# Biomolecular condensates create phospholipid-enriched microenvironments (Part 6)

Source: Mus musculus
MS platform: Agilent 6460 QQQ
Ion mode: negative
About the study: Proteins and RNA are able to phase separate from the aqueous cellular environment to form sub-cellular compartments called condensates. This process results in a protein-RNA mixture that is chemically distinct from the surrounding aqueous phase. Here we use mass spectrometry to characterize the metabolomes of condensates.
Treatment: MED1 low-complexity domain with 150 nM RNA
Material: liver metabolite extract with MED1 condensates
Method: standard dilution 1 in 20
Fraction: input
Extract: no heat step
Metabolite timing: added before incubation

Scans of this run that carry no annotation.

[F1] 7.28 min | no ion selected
ProductMz,Intensity %
241.000,100

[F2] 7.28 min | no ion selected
ProductMz,Intensity %
255.200,100

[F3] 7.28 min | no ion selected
ProductMz,Intensity %
255.200,100

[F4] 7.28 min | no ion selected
ProductMz,Intensity %
255.200,100

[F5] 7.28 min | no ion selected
ProductMz,Intensity %
255.200,100

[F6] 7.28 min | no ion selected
ProductMz,Intensity %
288.290,100

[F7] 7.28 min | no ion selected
ProductMz,Intensity %
241.200,100

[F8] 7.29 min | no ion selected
ProductMz,Intensity %
241.000,100

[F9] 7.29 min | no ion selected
ProductMz,Intensity %
255.200,100

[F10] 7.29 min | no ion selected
ProductMz,Intensity %
255.200,100

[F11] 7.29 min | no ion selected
ProductMz,Intensity %
255.200,100

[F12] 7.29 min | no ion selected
ProductMz,Intensity %
255.200,100

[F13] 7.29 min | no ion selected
ProductMz,Intensity %
288.290,100

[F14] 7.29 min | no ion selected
ProductMz,Intensity %
241.200,100

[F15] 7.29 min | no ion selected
ProductMz,Intensity %
241.000,100

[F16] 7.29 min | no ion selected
ProductMz,Intensity %
255.200,100

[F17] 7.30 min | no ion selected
ProductMz,Intensity %
255.200,100

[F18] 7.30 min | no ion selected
ProductMz,Intensity %
255.200,100

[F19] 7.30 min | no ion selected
ProductMz,Intensity %
255.200,100

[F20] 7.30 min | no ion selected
ProductMz,Intensity %
288.290,100

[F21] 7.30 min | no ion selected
ProductMz,Intensity %
241.200,100

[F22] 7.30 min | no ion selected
ProductMz,Intensity %
241.000,100

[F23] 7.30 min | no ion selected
ProductMz,Intensity %
255.200,100

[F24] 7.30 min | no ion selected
ProductMz,Intensity %
255.200,100

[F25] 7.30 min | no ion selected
ProductMz,Intensity %
255.200,100

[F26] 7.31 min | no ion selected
ProductMz,Intensity %
255.200,100

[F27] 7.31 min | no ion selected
ProductMz,Intensity %
288.290,100

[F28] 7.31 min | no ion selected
ProductMz,Intensity %
241.200,100

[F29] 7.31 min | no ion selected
ProductMz,Intensity %
241.000,100

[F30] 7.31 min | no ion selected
ProductMz,Intensity %
255.200,100

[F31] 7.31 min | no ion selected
ProductMz,Intensity %
255.200,100

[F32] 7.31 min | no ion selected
ProductMz,Intensity %
255.200,100

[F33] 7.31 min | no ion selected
ProductMz,Intensity %
255.200,100

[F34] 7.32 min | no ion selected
ProductMz,Intensity %
288.290,100

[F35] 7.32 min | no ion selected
ProductMz,Intensity %
241.200,100

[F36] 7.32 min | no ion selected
ProductMz,Intensity %
241.000,100

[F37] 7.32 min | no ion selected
ProductMz,Intensity %
255.200,100

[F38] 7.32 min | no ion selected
ProductMz,Intensity %
255.200,100

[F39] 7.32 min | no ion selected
ProductMz,Intensity %
255.200,100

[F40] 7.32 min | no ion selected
ProductMz,Intensity %
255.200,100

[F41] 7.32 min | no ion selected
ProductMz,Intensity %
288.290,100

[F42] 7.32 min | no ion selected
ProductMz,Intensity %
241.200,100

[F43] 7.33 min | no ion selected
ProductMz,Intensity %
241.000,100

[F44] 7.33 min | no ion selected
ProductMz,Intensity %
255.200,100

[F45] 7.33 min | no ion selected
ProductMz,Intensity %
255.200,100

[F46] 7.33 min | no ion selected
ProductMz,Intensity %
255.200,100

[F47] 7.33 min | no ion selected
ProductMz,Intensity %
255.200,100

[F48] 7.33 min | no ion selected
ProductMz,Intensity %
288.290,100

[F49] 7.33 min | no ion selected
ProductMz,Intensity %
241.200,100

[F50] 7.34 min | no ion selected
ProductMz,Intensity %
241.000,100

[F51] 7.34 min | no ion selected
ProductMz,Intensity %
255.200,100

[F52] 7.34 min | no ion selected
ProductMz,Intensity %
255.200,100

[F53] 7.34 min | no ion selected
ProductMz,Intensity %
255.200,100

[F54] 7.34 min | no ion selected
ProductMz,Intensity %
255.200,100

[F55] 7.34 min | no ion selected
ProductMz,Intensity %
288.290,100

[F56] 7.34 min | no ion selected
ProductMz,Intensity %
241.200,100

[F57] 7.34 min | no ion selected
ProductMz,Intensity %
241.000,100

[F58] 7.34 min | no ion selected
ProductMz,Intensity %
255.200,100

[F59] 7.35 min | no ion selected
ProductMz,Intensity %
255.200,100

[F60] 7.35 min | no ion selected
ProductMz,Intensity %
255.200,100

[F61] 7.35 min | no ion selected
ProductMz,Intensity %
255.200,100

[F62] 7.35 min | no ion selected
ProductMz,Intensity %
288.290,100

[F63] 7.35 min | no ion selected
ProductMz,Intensity %
241.200,100

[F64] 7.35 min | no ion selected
ProductMz,Intensity %
241.000,100

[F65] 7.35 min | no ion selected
ProductMz,Intensity %
255.200,100

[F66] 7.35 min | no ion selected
ProductMz,Intensity %
255.200,100

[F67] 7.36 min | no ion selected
ProductMz,Intensity %
255.200,100

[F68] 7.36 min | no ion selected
ProductMz,Intensity %
255.200,100

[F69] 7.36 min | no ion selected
ProductMz,Intensity %
288.290,100

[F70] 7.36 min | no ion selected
ProductMz,Intensity %
241.200,100

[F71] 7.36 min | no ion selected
ProductMz,Intensity %
241.000,100

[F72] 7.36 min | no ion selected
ProductMz,Intensity %
255.200,100

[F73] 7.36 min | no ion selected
ProductMz,Intensity %
255.200,100

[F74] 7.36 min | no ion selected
ProductMz,Intensity %
255.200,100

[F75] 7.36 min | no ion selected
ProductMz,Intensity %
255.200,100

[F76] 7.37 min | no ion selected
ProductMz,Intensity %
288.290,100

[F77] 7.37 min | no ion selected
ProductMz,Intensity %
241.200,100

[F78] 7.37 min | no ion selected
ProductMz,Intensity %
241.000,100

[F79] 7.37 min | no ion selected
ProductMz,Intensity %
255.200,100

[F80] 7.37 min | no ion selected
ProductMz,Intensity %
255.200,100

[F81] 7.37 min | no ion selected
ProductMz,Intensity %
255.200,100

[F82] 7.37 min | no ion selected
ProductMz,Intensity %
255.200,100

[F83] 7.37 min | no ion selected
ProductMz,Intensity %
288.290,100

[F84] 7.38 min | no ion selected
ProductMz,Intensity %
241.200,100

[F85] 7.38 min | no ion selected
ProductMz,Intensity %
241.000,100

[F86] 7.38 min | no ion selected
ProductMz,Intensity %
255.200,100

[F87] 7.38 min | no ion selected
ProductMz,Intensity %
255.200,100

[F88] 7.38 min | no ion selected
ProductMz,Intensity %
255.200,100

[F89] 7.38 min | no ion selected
ProductMz,Intensity %
255.200,100

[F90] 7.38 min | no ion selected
ProductMz,Intensity %
288.290,100

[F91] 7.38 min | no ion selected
ProductMz,Intensity %
241.200,100
